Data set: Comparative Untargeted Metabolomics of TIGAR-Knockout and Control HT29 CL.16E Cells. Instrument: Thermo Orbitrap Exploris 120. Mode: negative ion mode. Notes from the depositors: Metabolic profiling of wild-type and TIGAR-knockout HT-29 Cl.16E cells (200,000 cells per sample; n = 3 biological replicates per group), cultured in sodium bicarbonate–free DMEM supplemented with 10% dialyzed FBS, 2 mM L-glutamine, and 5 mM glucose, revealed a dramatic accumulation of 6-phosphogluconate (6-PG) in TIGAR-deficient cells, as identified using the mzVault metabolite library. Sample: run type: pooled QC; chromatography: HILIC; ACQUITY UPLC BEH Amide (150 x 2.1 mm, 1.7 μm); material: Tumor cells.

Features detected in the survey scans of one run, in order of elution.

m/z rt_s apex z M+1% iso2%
817.397 466 7.3e5 - - -
593.808 466 5.1e5 - - -
454.351 466 5.0e5 - - -
732.426 466 7.7e5 - - -
534.815 466 6.2e5 - - -
429.879 466 6.0e5 - - -
453.850 467 3.3e6 - - -
772.244 467 1.7e6 - - -
203.087 467 1.6e6 - - -
246.942 467 1.2e6 - - -
270.942 467 1.1e6 - - -
334.909 467 5.8e5 - - -
719.429 467 5.7e5 - - -
858.716 467 5.7e5 - - -
228.939 467 5.5e5 - - -
779.756 467 5.1e5 - - -
822.722 467 4.9e5 - - -
825.059 467 9.6e5 - - -
203.082 467 7.5e5 - - -
808.727 467 5.8e5 - - -
313.918 467 5.6e5 - - -
376.897 467 5.3e5 - - -
348.887 467 1.7e6 - - -
560.316 467 1.2e6 - - -
230.936 467 1.2e6 - - -
966.010 467 1.4e6 - - -
951.687 467 6.4e5 - - -
906.688 467 5.5e5 - - -
705.771 467 5.0e5 - - -
331.894 467 4.7e5 - - -
134.973 468 1.8e6 - - -
666.782 468 1.5e6 - - -
540.819 468 9.3e5 - - -
747.742 468 8.5e5 - - -
916.034 468 4.9e5 - - -
877.707 468 4.2e6 - - -
686.777 468 1.4e6 - - -
508.848 468 1.3e6 - - -
646.788 468 9.8e5 - - -
768.081 468 6.5e5 - - -
